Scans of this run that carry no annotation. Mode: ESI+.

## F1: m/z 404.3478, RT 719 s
strong (>30%): 404.351
medium (5-30%): 171.028 185.052 401.334
weak (<5%): 136.076 139.067 155.041 156.098 164.103 171.157 173.111 185.107 185.152 190.020 197.126 207.061 213.059 216.173 223.084 249.186 258.140 259.047 264.182 289.226 294.083 309.816 357.258 367.279

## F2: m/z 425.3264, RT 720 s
strong (>30%): 425.323
medium (5-30%): 95.098 107.057 132.997 135.091 141.113 149.078 162.115 172.023 175.162 237.123 244.114 261.097 262.262 264.127 274.718 289.041 298.186 301.162 318.189 331.149 379.184 380.462 382.321 397.344 407.338 423.161
weak (<5%): 221.244

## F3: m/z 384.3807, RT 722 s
strong (>30%): 228.217 335.323
medium (5-30%): 95.094 109.111 121.111 123.125 125.104 133.114 135.128 141.136 149.142 163.162 175.167 177.178 181.173 196.185 198.204 211.189 225.204 226.199 229.219 242.233 247.225 307.326 317.313 336.330 347.328 352.345

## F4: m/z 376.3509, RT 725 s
strong (>30%): 374.335 376.350
weak (<5%): 95.093 107.092 130.077 133.007 137.059 138.066 147.130 149.074 206.082 213.139 240.069 242.184 253.136 275.109 280.326 288.253 293.221 304.324 315.217 325.318 331.315 342.284 350.256 358.335 359.332 372.334

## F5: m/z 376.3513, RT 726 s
strong (>30%): 374.335 376.351
weak (<5%): 103.063 139.050 143.127 144.051 144.112 150.105 157.069 216.898 218.063 218.202 233.282 279.083 280.326 313.183 317.272 318.230 320.184 334.238 358.420 359.262 374.237 374.392

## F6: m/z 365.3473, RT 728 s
strong (>30%): 320.322 348.320
medium (5-30%): 194.208 208.188 321.326 349.324
weak (<5%): 95.090 107.098 110.072 140.154 152.117 154.169 166.136 166.171 180.159 180.192 222.205 223.207 236.221 250.247 302.310 318.331 322.330 330.307 345.328 346.319 350.328 365.346

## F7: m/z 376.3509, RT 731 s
strong (>30%): 374.335 376.350

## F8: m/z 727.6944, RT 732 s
strong (>30%): 374.336
medium (5-30%): 375.339 376.350
weak (<5%): 377.354

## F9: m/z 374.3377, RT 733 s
strong (>30%): 374.336

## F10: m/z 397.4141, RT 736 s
strong (>30%): 95.092 144.092 335.323 336.256 361.336
medium (5-30%): 109.110 111.121 121.113 133.111 139.085 147.129 153.138 155.127 179.202 189.180 191.198 205.171 209.096 209.207 210.208 212.212 307.335 308.334 317.310 336.324 351.235 352.353 353.353

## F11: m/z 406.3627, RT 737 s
strong (>30%): 406.363
medium (5-30%): 112.079 132.996 152.859 163.107 171.029 171.101 193.101 198.146 205.022 237.132 291.133 301.072 404.335
weak (<5%): 165.015 199.117 209.096 218.250 224.179 246.246 250.201 262.100 307.226 347.177 362.186

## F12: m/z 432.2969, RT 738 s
strong (>30%): 374.338
medium (5-30%): 137.079 137.125 140.979 165.100 179.119 180.101 182.144 185.083 203.158 208.107 221.100 222.167 242.110 255.150 258.171 271.174 295.060 374.420 375.337 376.352 387.222 388.218 390.206 392.230
weak (<5%): 221.177 249.072 267.196

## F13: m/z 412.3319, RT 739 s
strong (>30%): 376.353
medium (5-30%): 377.356
weak (<5%): 123.130 234.208 374.334 378.366

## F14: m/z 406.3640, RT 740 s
strong (>30%): 406.367
medium (5-30%): 99.087 105.079 109.108 110.077 127.034 133.095 149.144 151.110 153.017 155.036 165.069 171.031 179.129 195.148 203.172 205.128 208.109 223.077 224.148 224.194 237.126 247.212 273.077 317.272 321.206 364.258 404.360

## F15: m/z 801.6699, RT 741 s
strong (>30%): 376.351 412.331
medium (5-30%): 377.354 413.336 414.330
weak (<5%): 378.363

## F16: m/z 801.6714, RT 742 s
strong (>30%): 376.353 412.333
medium (5-30%): 377.355 413.337 414.332
weak (<5%): 378.357 415.337

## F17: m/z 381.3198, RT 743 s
strong (>30%): 291.195 336.257 381.323
medium (5-30%): 112.086 124.082 139.130 178.099 180.118 195.120 202.068 225.179 234.130 235.131 236.149 237.123 242.119 254.255 261.140 279.194 292.199 301.144 302.136 322.243 335.269 336.352 337.286 364.355 379.295

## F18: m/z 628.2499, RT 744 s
strong (>30%): 223.083 285.037 299.088 355.102 356.103
medium (5-30%): 167.071 224.084 225.062 226.063 267.023 281.076 286.036 287.034 300.091 301.087 303.046 341.051 357.101 359.060 360.060 371.135 372.136 373.115 429.126
weak (<5%): 149.058 297.109 361.063 430.129

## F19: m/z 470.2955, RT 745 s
strong (>30%): 376.354
medium (5-30%): 173.110 324.260 335.326 377.353 412.336 414.317 427.376
weak (<5%): 97.106 109.108 110.860 118.092 137.115 174.027 175.175 179.191 188.118 215.134 233.140 238.135 268.100 282.147 328.146 331.264 341.133 354.161 365.266 376.312

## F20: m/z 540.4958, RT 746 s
strong (>30%): 282.307
medium (5-30%): 102.065 133.096 137.069 156.109 190.056 229.105 237.131 248.999 270.002 281.318 283.193 283.310 287.064 296.343 299.335 300.336 307.183 311.065 320.264 327.215 349.203 376.344 409.265 462.324 503.370 537.393 538.570

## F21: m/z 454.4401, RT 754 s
strong (>30%): 101.079
medium (5-30%): 95.092 97.034 103.086 103.141 120.072 123.130 128.115 138.072 145.104 179.127 193.086 199.109 221.218 263.152 265.752 267.209 289.129 309.300 336.209 343.117 354.236 376.351 398.172 409.417 451.398
weak (<5%): 113.067 162.044

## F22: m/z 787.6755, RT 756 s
strong (>30%): 376.351
medium (5-30%): 377.353 431.399 432.406
weak (<5%): 354.367 378.357 434.311 435.125 435.323 436.315 437.196 785.589 786.072

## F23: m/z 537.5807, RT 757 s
strong (>30%): 282.303
medium (5-30%): 281.321 283.304 299.336
weak (<5%): 114.044 123.093 133.098 143.053 173.107 181.135 183.118 187.069 210.059 277.148 283.050 284.056 284.314 284.337 299.195 300.336 310.126 310.168 339.053 349.145 363.323 433.286 503.373 537.576

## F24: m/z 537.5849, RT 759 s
strong (>30%): 282.304
medium (5-30%): 281.319 283.308 299.330
weak (<5%): 100.031 105.003 131.022 163.134 180.088 198.117 223.081 231.238 235.115 239.150 254.280 273.127 277.160 278.184 284.289 299.086 300.337 304.146 310.349 365.194 372.102 420.151 485.345 503.298

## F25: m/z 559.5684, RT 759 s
strong (>30%): 559.566
medium (5-30%): 210.203 376.347
weak (<5%): 105.081 110.097 132.073 161.139 163.136 165.135 187.117 195.115 205.149 211.115 211.153 229.170 300.325 301.087 304.191 309.094 347.088 375.126 383.666 407.313 441.378 489.386 519.331 557.465 557.499

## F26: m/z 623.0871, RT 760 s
strong (>30%): 540.051 558.062 623.086
medium (5-30%): 204.990 246.943 269.961 331.988 333.974 351.994 394.007 414.012 416.009 456.022 458.020 476.039 478.028 479.021 541.053 602.083 621.478
weak (<5%): 283.989 287.966 332.967 353.986 395.997 559.062

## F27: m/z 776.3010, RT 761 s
strong (>30%): 299.087 355.101 359.059
medium (5-30%): 167.065 223.086 225.065 267.017 269.007 281.069 285.035 287.033 300.090 301.082 356.105 357.100 360.059 371.131 373.112 375.121 376.347 429.127 431.123 445.158 446.158
weak (<5%): 297.103 342.048 361.059 430.133

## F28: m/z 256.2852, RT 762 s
strong (>30%): 256.286
medium (5-30%): 155.086 210.130 212.140
weak (<5%): 95.096 112.084 130.137 134.106 139.069 145.083 161.114 169.064 172.108 182.088 200.080 211.138 213.047 213.148 213.257 240.168

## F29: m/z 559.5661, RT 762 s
strong (>30%): 559.569
medium (5-30%): 211.159
weak (<5%): 111.081 117.100 158.130 181.133 188.086 193.100 205.011 205.186 206.145 215.137 221.138 231.029 239.105 247.143 265.139 283.060 297.164 309.258 344.169 355.051 443.247 447.411 503.429 512.414 557.447 557.536

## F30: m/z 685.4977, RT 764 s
strong (>30%): 685.495
weak (<5%): 147.131 152.118 155.077 167.078 176.124 193.103 215.083 229.077 250.179 305.167 313.177 333.127 359.077 368.212 378.366 402.198 413.104 497.314 503.425 551.371 552.381 553.374 553.553 593.359 609.458 665.551 682.351

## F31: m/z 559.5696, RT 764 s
strong (>30%): 559.566
medium (5-30%): 557.445 557.505
weak (<5%): 109.111 111.055 131.107 149.133 154.099 155.114 157.146 165.064 173.102 204.075 205.064 211.116 213.133 225.041 227.223 255.206 282.306 291.127 291.176 301.163 357.178 444.291 474.476 501.424 517.256

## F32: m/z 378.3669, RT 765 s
strong (>30%): 376.359 378.372
medium (5-30%): 112.088 115.078 117.054 123.133 126.101 131.096 149.070 149.118 150.138 182.132 231.082 234.133 265.238 291.199 334.188 336.254
weak (<5%): 133.075 133.095 167.947 178.143 223.090 225.168 233.146 235.095 279.190 279.213

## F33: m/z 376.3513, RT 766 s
strong (>30%): 376.351
weak (<5%): 98.011 138.109 149.070 149.118 163.089 176.077 182.975 196.014 199.064 210.131 213.130 219.169 225.147 234.241 241.208 248.270 250.191 251.149 262.271 268.761 280.231 294.240 334.206

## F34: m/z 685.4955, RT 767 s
strong (>30%): 685.500
medium (5-30%): 376.360
weak (<5%): 102.080 164.122 169.003 181.095 189.115 197.101 263.162 273.216 281.295 300.016 333.230 335.238 354.368 408.355 464.283 548.919 553.385 591.338 608.449 609.464 615.554 665.507 670.557 682.343 683.464 683.529

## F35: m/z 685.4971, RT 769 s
strong (>30%): 685.504
medium (5-30%): 333.236 376.354 497.313 665.531
weak (<5%): 123.052 127.162 177.135 181.183 183.087 189.039 241.138 309.321 316.115 324.219 330.259 331.184 335.176 378.369 384.237 439.262 495.186 553.384 554.374 567.490 576.903 669.584 682.357

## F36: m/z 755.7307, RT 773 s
strong (>30%): 402.369
medium (5-30%): 376.351 403.372 404.382
weak (<5%): 377.353 403.091

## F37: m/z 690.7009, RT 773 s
strong (>30%): 319.326 376.354
medium (5-30%): 119.098 153.142 163.162 175.166 181.089 184.187 203.199 225.239 254.263 301.321 302.322 335.251 336.240 336.353 337.140 337.189 337.259 337.361 339.085 339.177 339.216 341.171 377.354 549.529 550.546 687.527

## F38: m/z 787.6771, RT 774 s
strong (>30%): 376.352
medium (5-30%): 377.355 402.374 434.317
weak (<5%): 124.100 136.062 151.883 233.137 290.139 317.178 376.894 378.358 379.365 403.315 403.380 404.385 431.224 432.160 433.331 434.256 435.118 435.170 435.317 436.320 437.327 617.545 727.425 785.467

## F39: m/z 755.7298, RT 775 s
strong (>30%): 402.371
medium (5-30%): 376.354 403.375 404.382
weak (<5%): 377.355 405.388

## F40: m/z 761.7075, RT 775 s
strong (>30%): 376.354
medium (5-30%): 377.357 378.353 403.370 404.382
weak (<5%): 136.085 159.054 193.093 194.135 227.072 236.185 250.198 265.148 293.194 297.145 345.113 374.790 384.276 402.372 405.393 406.364 407.161 407.280 407.355 408.331 411.205 475.040 759.653

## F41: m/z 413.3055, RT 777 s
strong (>30%): 109.075 136.087 137.063 149.069 163.137 169.076 189.035 189.112 190.027 208.054 210.202 213.134 234.172 236.157 245.218 268.204 301.166 315.118 319.288 321.191 324.256 349.235 350.244 357.179 368.285 381.382 393.193 411.243

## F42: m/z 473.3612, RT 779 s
strong (>30%): 249.090 305.157 361.223 362.226
medium (5-30%): 122.082 189.177 217.218 306.165 363.102 376.347 404.380 412.316 417.299 418.286 419.297 471.381 471.416 473.358
weak (<5%): 123.090 175.049 212.234 241.131 250.087 253.164 291.157 385.182 403.302 429.191

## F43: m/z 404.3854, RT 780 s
strong (>30%): 402.369 404.383
medium (5-30%): 179.077 251.007 358.205 360.353 361.243 369.317
weak (<5%): 109.036 121.074 132.069 137.069 138.046 149.115 171.028 179.051 183.083 186.109 188.032 192.157 230.023 271.069 273.090 279.190 337.130 361.293 401.383 402.104

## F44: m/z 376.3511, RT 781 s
strong (>30%): 376.351
medium (5-30%): 174.038
weak (<5%): 120.095 149.073 152.116 163.094 185.151 186.889 209.079 218.041 223.102 231.051 236.192 247.140 283.232 291.138 319.220 330.096 332.319 374.263

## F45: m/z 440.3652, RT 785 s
strong (>30%): 404.384 405.388
medium (5-30%): 117.922 129.066 137.114 139.045 153.058 159.060 180.121 187.137 193.101 260.965 283.206 292.121 305.136 306.140 310.154 312.217 337.204 351.263 353.205 356.250 377.156 381.308 381.336 403.301 416.299 440.371

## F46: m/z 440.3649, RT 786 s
strong (>30%): 404.389
medium (5-30%): 136.097 145.042 163.015 169.057 191.119 195.123 197.095 199.099 207.083 207.149 249.173 266.202 267.228 280.138 299.130 312.205 313.204 335.201 369.220 396.282 397.184 402.199 403.306 404.216 405.388 406.379 440.370

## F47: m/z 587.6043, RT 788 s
strong (>30%): 587.607
medium (5-30%): 105.082 115.086 196.060 246.977 251.159 252.034 267.151 269.110 294.122 307.146 309.178 333.303 353.159 360.360 369.241 374.339 418.219 469.237 474.312 490.183 494.056 501.392 543.314 569.197 584.316 585.476 585.533

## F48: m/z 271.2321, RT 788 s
strong (>30%): 168.115 225.179 226.166
medium (5-30%): 99.054 119.098 126.104 126.120 132.105 140.121 159.090 164.138 167.129 169.098 194.133 207.168 208.165 212.128 254.168 269.161
weak (<5%): 98.069 101.065 102.103 145.852 179.134 184.221 224.149 225.131 227.135

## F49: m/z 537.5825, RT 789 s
strong (>30%): 282.301
medium (5-30%): 281.319 283.308 299.327
weak (<5%): 107.094 122.074 123.094 151.110 177.176 195.142 231.134 237.179 249.097 255.037 265.117 266.129 271.185 275.090 284.063 284.316 285.056 297.084 300.328 317.044 321.040 340.100 413.201 493.290

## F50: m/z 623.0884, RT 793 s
strong (>30%): 476.050 540.069 558.081
medium (5-30%): 232.959 247.966 287.991 290.960 311.987 330.001 334.994 351.996 374.021 376.360 394.019 396.004 414.024 415.984 416.019 456.048 458.039 478.043 479.024 541.060 620.464 620.554 621.277 621.454 621.530

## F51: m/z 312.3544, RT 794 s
strong (>30%): 256.291
medium (5-30%): 102.106 183.117 184.077 257.292 268.186 310.115
weak (<5%): 98.105 105.045 180.167 203.170 224.072 230.166 242.041 253.061 268.138 272.168

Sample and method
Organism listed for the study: Colostethus panamansis
Acquired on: maXis
Sample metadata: extract: ethyl acetate; medium: R2A broth; setting: dorsal skin
Title: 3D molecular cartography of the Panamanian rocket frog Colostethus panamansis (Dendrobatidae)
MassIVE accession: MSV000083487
